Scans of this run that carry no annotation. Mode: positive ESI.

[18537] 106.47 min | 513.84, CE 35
453.8466; I=999
455.4924; I=125
466.8394; I=32
467.7814; I=223
468.6959; I=82
469.2971; I=175
471.0592; I=48
477.5508; I=60
485.8282; I=91
486.8109; I=239
489.2274; I=63
491.4595; I=47
493.0565; I=137
498.5615; I=72
500.8853; I=115
503.3157; I=43
504.3767; I=46
505.3283; I=99
509.0477; I=125

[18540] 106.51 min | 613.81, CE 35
484.4801; I=44
493.0992; I=34
523.8821; I=999
526.7422; I=35
533.7614; I=46
535.3300; I=90
537.8157; I=39
539.8539; I=68
545.3179; I=54
565.0913; I=102
567.8026; I=136
572.5798; I=40
574.4219; I=159
576.1561; I=146
577.3487; I=142
578.0131; I=238
586.1378; I=92
589.5046; I=78
593.0383; I=148

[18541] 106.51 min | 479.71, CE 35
318.9562; I=43
375.7073; I=62
381.2308; I=77
389.8335; I=999
392.7794; I=41
432.8645; I=58
434.8169; I=438
435.8061; I=362
442.3677; I=127
447.2604; I=68
452.0594; I=86
454.1446; I=33
456.7139; I=43
457.4902; I=53
460.8058; I=119
462.0235; I=117
466.4028; I=36
470.3762; I=275
471.3351; I=255

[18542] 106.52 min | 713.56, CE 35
565.0343; I=182
567.0323; I=178
569.8723; I=94
621.4484; I=147
622.7075; I=140
623.7471; I=999
639.6611; I=305
653.7100; I=102
676.7541; I=141
682.0146; I=39
689.7859; I=316
690.9171; I=89

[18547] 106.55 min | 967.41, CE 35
759.5258; I=999
845.5269; I=256

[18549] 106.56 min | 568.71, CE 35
462.9955; I=240
479.8036; I=60
493.9573; I=118
494.8943; I=999
497.8788; I=109
506.7242; I=376
522.7884; I=89
532.0871; I=431
539.2557; I=382
540.4970; I=134
541.1131; I=383
545.1245; I=429
545.8728; I=312
550.9277; I=46
554.1725; I=161

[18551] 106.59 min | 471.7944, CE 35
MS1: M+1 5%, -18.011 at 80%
381.8368; I=120
399.7917; I=53
411.0672; I=107
412.0459; I=173
426.4445; I=38
427.8073; I=103
431.2531; I=61
434.7753; I=118
436.0342; I=102
448.8062; I=216
449.4338; I=310
451.4341; I=344
453.8756; I=999
457.3445; I=649
458.9534; I=676
459.7015; I=167
460.6605; I=392
462.6656; I=980
463.2833; I=50
465.8564; I=57
466.4722; I=61
469.0374; I=124

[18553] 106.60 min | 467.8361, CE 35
364.0010; I=131
406.8473; I=31
408.9522; I=999
425.7404; I=52
426.4669; I=54
450.1016; I=36
452.0528; I=38
454.0074; I=70
458.4083; I=55

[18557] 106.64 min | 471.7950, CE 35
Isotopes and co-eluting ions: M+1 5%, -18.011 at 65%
246.0911; I=290
399.0004; I=424
413.6648; I=274
434.6942; I=568
436.1417; I=682
448.3653; I=441
451.1795; I=229
451.7954; I=881
453.7943; I=592
456.8173; I=999
458.2788; I=120
464.7428; I=72

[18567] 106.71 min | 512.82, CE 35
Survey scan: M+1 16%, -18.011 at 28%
450.9013; I=42
451.7886; I=35
453.7937; I=999
458.1927; I=108
466.6957; I=898
467.4261; I=70
471.4831; I=342
483.0060; I=274
484.4337; I=233
489.5845; I=136
490.5532; I=58
491.4929; I=62
493.5397; I=56
499.1545; I=105
500.2241; I=97
501.5118; I=70
503.0383; I=70
503.9201; I=227

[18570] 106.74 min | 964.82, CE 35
445.9197; I=672
685.8356; I=390
871.2126; I=465
890.5072; I=999

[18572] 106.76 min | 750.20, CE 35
496.0333; I=92
601.5106; I=62
621.8360; I=62
657.8404; I=530
659.7438; I=218
660.4888; I=180
678.2520; I=226
692.5717; I=158
704.0668; I=158
706.0617; I=461
712.9583; I=240
713.6838; I=999
720.7593; I=323
722.9838; I=380
729.8238; I=342
737.1141; I=397

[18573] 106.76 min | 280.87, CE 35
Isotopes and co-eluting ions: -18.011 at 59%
178.1299; I=60
216.9803; I=37
233.9268; I=97
234.9461; I=69
237.0191; I=40
239.0405; I=77
248.0374; I=34
248.9705; I=33
259.9700; I=52
262.1428; I=186
262.9052; I=999
265.0282; I=777
265.9073; I=79

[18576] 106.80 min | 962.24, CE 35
385.2195; I=90
879.8532; I=192
887.3163; I=196
906.2480; I=103
912.5157; I=84
938.6891; I=999

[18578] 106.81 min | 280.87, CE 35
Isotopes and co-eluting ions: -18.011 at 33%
107.0586; I=87
196.9194; I=72
234.9741; I=425
239.0383; I=125
244.0659; I=92
262.7606; I=999
265.1167; I=984
267.2955; I=33
271.7307; I=202

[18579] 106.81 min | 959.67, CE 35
811.5510; I=89
914.3469; I=999

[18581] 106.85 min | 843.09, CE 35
291.3203; I=78
714.4018; I=191
738.5170; I=79
751.3901; I=231
753.5568; I=101
769.5670; I=65
792.4382; I=310
797.8822; I=999
798.9816; I=281
805.4827; I=316
815.7721; I=56
819.7676; I=398

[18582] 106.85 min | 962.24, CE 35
881.8962; I=999
897.6046; I=807
917.1468; I=891

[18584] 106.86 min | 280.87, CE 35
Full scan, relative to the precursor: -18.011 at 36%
220.1134; I=35
234.0998; I=32
234.9560; I=100
239.9992; I=60
262.8705; I=999
265.1388; I=251
269.9797; I=106

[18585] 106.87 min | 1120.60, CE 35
330.0531; I=291
664.0090; I=999
939.9681; I=737

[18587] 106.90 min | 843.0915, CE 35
806.2126; I=999

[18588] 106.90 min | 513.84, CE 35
423.9802; I=75
453.9660; I=999
454.7983; I=168
467.8998; I=216
469.4295; I=92
471.2651; I=72
474.1290; I=133
477.1098; I=169
477.8298; I=82
486.0868; I=196
492.3701; I=308
493.9277; I=182
495.2797; I=141
499.6097; I=100
505.5126; I=77
508.3680; I=83

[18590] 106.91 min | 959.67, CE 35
842.8737; I=807
915.1415; I=622
940.6929; I=999

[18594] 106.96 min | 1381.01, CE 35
957.5945; I=599
963.6556; I=999
1145.3528; I=697

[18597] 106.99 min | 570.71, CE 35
356.4843; I=999
492.8108; I=349

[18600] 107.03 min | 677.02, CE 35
456.1116; I=999

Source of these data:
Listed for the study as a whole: food metagenome, blank sample
Instrument: LTQ-FT (Thermo Fisher Scientific)
This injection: food: Yogurt; organism: food metagenome
Study: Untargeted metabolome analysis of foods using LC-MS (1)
